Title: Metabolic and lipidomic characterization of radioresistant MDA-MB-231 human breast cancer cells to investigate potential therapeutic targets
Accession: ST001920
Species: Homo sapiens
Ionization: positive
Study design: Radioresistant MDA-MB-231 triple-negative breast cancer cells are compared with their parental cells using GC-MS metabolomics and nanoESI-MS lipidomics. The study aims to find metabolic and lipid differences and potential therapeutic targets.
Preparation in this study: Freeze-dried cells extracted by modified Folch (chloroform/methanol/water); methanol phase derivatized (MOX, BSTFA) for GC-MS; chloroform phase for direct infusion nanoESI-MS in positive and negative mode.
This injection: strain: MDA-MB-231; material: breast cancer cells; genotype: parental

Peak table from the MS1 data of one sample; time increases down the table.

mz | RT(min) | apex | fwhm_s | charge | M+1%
1030.9 | 1.46 | 1.7e4 | 2 | - | -
822.6 | 1.47 | 2.5e4 | 2 | - | -
595.7 | 1.47 | 2.3e4 | 4 | - | -
775.1 | 1.47 | 2.1e4 | 6 | - | -
686.9 | 1.47 | 1.8e4 | 6 | - | -
792.4 | 1.47 | 2.2e4 | 8 | - | -
593.7 | 1.47 | 2.1e4 | 9 | - | -
685.2 | 1.47 | 2.1e4 | 4 | - | -
684.0 | 1.47 | 1.9e4 | 5 | - | -
825.2 | 1.47 | 1.8e4 | 2 | - | -
811.5 | 1.47 | 1.8e4 | 6 | - | -
1169.6 | 1.47 | 1.8e4 | 4 | - | -
671.6 | 1.47 | 1.7e4 | 2 | - | -
611.2 | 1.47 | 3.2e4 | 1 | - | -
768.6 | 1.47 | 2.8e4 | 2 | - | -
797.8 | 1.47 | 2.5e4 | 5 | - | -
748.5 | 1.47 | 2.4e4 | 9 | 1 | 74
806.5 | 1.47 | 2.1e4 | 6 | - | -
609.9 | 1.47 | 2.0e4 | 1 | - | -
1032.5 | 1.47 | 2.0e4 | 5 | - | -
1079.2 | 1.47 | 1.7e4 | 1 | - | -
1014.2 | 1.47 | 3.5e4 | 7 | - | -
532.2 | 1.47 | 3.2e4 | 4 | - | -
762.5 | 1.47 | 3.2e4 | 4 | - | -
1036.4 | 1.47 | 2.3e4 | 3 | - | -
809.0 | 1.47 | 2.2e4 | 3 | - | -
627.3 | 1.47 | 2.2e4 | 3 | - | -
577.4 | 1.47 | 2.2e4 | 5 | - | -
836.1 | 1.47 | 1.9e4 | 3 | - | -
1041.9 | 1.47 | 2.0e4 | 2 | 1 | 82
794.6 | 1.47 | 1.9e4 | 4 | - | -
812.8 | 1.47 | 1.7e4 | 2 | - | -
719.4 | 1.47 | 1.7e4 | 3 | - | -
748.0 | 1.47 | 1.7e4 | 2 | - | -
1037.2 | 1.48 | 2.5e4 | 14 | - | -
1107.3 | 1.48 | 2.4e4 | 1 | - | -
821.4 | 1.48 | 2.3e4 | 8 | - | -
1043.4 | 1.48 | 1.9e4 | 3 | 1 | 70
766.3 | 1.48 | 1.8e4 | 4 | - | -
668.3 | 1.48 | 1.6e4 | 1 | - | -
